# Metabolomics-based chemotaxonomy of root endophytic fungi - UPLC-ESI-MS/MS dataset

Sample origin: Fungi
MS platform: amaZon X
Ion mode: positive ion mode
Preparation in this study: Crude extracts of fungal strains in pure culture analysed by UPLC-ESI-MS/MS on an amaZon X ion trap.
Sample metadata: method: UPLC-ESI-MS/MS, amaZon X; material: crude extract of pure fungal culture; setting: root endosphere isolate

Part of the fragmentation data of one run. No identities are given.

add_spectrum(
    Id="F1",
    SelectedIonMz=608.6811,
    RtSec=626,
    ms2=[(478.391, 258), (479.349, 93), (480.380, 48), (496.363, 999), (497.340, 286), (498.326, 85)]
)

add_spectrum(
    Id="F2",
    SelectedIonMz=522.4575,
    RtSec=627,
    ms2=[(184.028, 227), (504.324, 999), (505.306, 229), (506.295, 63)]
)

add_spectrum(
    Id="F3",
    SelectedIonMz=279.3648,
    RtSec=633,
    ms2=[(121.155, 69), (131.164, 88), (139.075, 77), (149.142, 129), (167.117, 86), (177.133, 169), (181.054, 301), (191.038, 71), (208.080, 999), (209.094, 311)]
)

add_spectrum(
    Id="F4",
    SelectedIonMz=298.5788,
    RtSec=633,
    ms2=[(119.084, 529), (149.052, 167), (195.168, 315), (246.178, 299), (268.300, 999), (270.209, 655), (279.117, 274), (279.706, 262), (280.157, 730), (282.238, 975)]
)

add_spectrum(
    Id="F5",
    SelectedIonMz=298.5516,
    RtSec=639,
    ms2=[(169.022, 295), (173.084, 200), (234.084, 230), (253.209, 407), (274.803, 973), (278.122, 285), (279.125, 999), (279.774, 287), (280.113, 840), (281.866, 489)]
)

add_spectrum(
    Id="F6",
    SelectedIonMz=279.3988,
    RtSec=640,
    ms2=[(131.108, 197), (149.036, 237), (167.091, 164), (173.063, 119), (177.063, 263), (181.120, 296), (191.066, 117), (205.002, 233), (208.056, 999), (209.055, 294)]
)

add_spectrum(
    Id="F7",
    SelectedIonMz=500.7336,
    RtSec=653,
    ms2=[(236.145, 76), (482.359, 999), (483.311, 286), (484.371, 88), (485.311, 117)]
)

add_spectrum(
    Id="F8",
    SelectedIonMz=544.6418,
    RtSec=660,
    ms2=[(173.189, 71), (175.202, 99), (269.117, 47), (377.329, 999), (378.328, 274), (393.255, 175), (394.327, 49), (411.278, 124), (526.359, 59), (529.245, 94)]
)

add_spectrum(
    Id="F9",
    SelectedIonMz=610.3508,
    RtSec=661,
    ms2=[(480.326, 479), (481.370, 168), (498.372, 999), (499.333, 282)]
)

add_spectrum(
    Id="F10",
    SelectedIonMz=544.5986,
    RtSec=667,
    ms2=[(377.290, 999), (378.328, 384), (393.285, 197), (403.201, 92), (411.257, 170), (499.144, 79), (525.140, 94), (526.418, 132), (527.143, 122), (529.291, 277)]
)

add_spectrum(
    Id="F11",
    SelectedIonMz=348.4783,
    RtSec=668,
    ms2=[(133.099, 541), (135.166, 999), (147.066, 619), (149.132, 439), (163.110, 377), (217.122, 771), (227.143, 661), (245.139, 388), (285.236, 454), (331.227, 538)]
)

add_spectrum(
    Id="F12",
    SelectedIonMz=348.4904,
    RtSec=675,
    ms2=[(151.042, 678), (189.135, 640), (217.239, 999), (227.095, 531), (279.200, 800), (303.007, 561), (313.177, 447), (314.194, 630), (320.335, 470), (331.199, 670)]
)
